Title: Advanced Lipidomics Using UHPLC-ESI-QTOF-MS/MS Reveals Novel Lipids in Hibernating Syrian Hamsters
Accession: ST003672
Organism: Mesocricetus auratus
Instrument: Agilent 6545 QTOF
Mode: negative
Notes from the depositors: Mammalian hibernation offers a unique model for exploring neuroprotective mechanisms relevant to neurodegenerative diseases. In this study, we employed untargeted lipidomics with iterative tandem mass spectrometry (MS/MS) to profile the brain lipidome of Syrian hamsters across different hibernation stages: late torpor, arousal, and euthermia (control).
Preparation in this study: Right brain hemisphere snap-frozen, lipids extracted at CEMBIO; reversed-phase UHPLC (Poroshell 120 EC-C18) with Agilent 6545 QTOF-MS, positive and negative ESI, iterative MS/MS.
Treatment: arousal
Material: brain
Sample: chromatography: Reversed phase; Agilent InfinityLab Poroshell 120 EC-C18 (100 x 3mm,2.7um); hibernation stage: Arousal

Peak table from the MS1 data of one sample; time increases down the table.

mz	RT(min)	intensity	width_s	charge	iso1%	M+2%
789.615	11.83	1.2e3	2	-	-	-
405.285	11.83	8.4e2	6	-	-	-
1532.138	11.83	8.0e2	2	-	-	-
910.677	11.84	4.9e3	3	1	45	-
898.674	11.84	3.6e3	4	1	48	-
1636.231	11.84	2.2e3	3	1	89	52
1604.240	11.84	1.6e3	3	1	95	71
964.669	11.84	1.5e3	3	-	-	-
1598.298	11.85	5.7e3	2	1	103	62
1082.915	11.85	5.1e3	3	1	69	25
924.690	11.85	5.1e3	4	1	52	-
1102.852	11.85	4.7e3	3	1	65	70
1080.901	11.85	4.7e3	3	1	70	-
1116.868	11.85	4.2e3	3	1	63	47
1150.852	11.85	4.0e3	3	1	78	43
1136.837	11.85	3.8e3	3	1	65	79
1090.850	11.85	3.1e3	3	1	65	32
1124.836	11.85	3.1e3	3	1	66	-
1164.868	11.85	3.1e3	3	1	60	-
870.662	11.85	3.1e3	2	-	-	-
1076.837	11.85	3.0e3	3	1	66	39
934.664	11.85	2.9e3	3	1	53	-
1130.883	11.85	2.9e3	3	1	69	33
1646.296	11.85	2.8e3	2	1	106	56
1110.821	11.85	2.6e3	3	1	64	-
1054.885	11.85	2.6e3	3	1	69	-
916.671	11.85	1.9e3	3	1	66	-
930.686	11.85	1.9e3	4	1	60	-
1672.311	11.85	1.8e3	2	1	116	-
878.576	11.85	1.7e3	4	-	-	-
1103.731	11.85	1.5e3	2	-	-	-
952.722	11.85	1.4e3	3	-	-	-
1662.248	11.85	1.4e3	2	1	108	71
1122.820	11.85	1.2e3	2	-	-	-
1578.223	11.85	1.2e3	2	1	81	-
921.649	11.85	9.5e2	3	-	-	-
1620.279	11.85	8.7e2	2	-	-	-
640.586	11.86	3.0e3	3	1	40	-
956.702	11.86	2.8e3	3	1	54	-
904.592	11.86	2.6e3	5	1	62	-
982.655	11.86	1.9e3	4	1	67	-
1144.899	11.86	1.5e3	2	-	-	-
914.689	11.86	1.4e3	3	-	-	-
1510.155	11.86	1.4e3	3	1	108	-
223.081	11.86	1.3e3	28	-	-	-
896.628	11.86	7.7e2	2	-	-	-
879.621	11.87	3.2e3	3	-	-	-
905.633	11.87	2.4e3	2	-	-	-
610.576	11.87	2.1e3	4	1	47	-
600.346	11.87	1.3e3	31	-	-	-
305.214	11.88	5.6e3	388	-	-	-
962.651	11.88	4.3e3	5	1	53	-
1044.654	11.88	4.1e3	5	1	40	-
943.643	11.88	2.3e3	6	1	71	-
613.361	11.88	1.6e3	37	-	-	-
916.627	11.88	1.2e3	4	-	-	-
1070.669	11.88	5.4e3	5	1	65	21
918.670	11.88	5.2e3	3	1	50	-
523.330	11.88	4.2e3	16	1	41	21
812.535	11.88	2.0e3	3	-	-	-
389.290	11.88	1.9e3	6	-	-	-
635.525	11.88	1.7e3	4	-	-	-
1152.672	11.88	1.6e3	5	-	-	-
132.922	11.88	1.3e3	5	-	-	-
915.649	11.88	1.3e3	4	-	-	-
1126.656	11.88	1.2e3	2	-	-	-
383.173	11.88	1.1e3	6	-	-	-
1130.690	11.88	1.0e3	2	-	-	-
253.216	11.88	9.8e2	5	-	-	-
487.254	11.88	9.1e2	4	-	-	-
1000.583	11.89	4.4e3	3	1	65	26
856.686	11.89	4.2e3	3	1	60	-
319.230	11.89	2.9e3	111	-	-	-
830.672	11.89	2.7e3	4	1	62	-
415.306	11.89	2.1e3	4	-	-	-
856.604	11.89	1.9e3	15	1	68	-
1082.587	11.89	1.7e3	2	-	-	-
839.556	11.89	1.7e3	6	-	-	-
803.643	11.89	1.5e3	8	-	-	-
648.285	11.89	1.4e3	2	-	-	-
127.054	11.89	1.2e3	2	-	-	-
852.561	11.89	1.1e3	5	-	-	-
417.321	11.90	5.2e3	5	1	24	-
285.221	11.90	5.1e3	3	-	-	-
850.674	11.90	4.8e3	3	1	54	-
303.231	11.90	4.1e3	3	-	-	-
675.541	11.90	3.7e3	9	1	41	29
752.551	11.90	3.7e3	3	-	-	-
899.771	11.90	2.8e3	3	1	68	-
437.290	11.90	2.6e3	3	-	-	-
927.801	11.90	2.5e3	3	1	59	-
725.520	11.90	2.4e3	2	-	-	-
689.540	11.90	2.2e3	2	-	-	-
663.527	11.90	1.9e3	3	-	-	-
672.491	11.90	1.6e3	2	-	-	-
740.639	11.90	1.4e3	4	-	-	-
1026.601	11.90	1.2e3	2	-	-	-
511.016	11.90	1.2e3	3	-	-	-
483.319	11.90	1.0e3	5	-	-	-
848.806	11.91	5.1e3	3	1	55	-
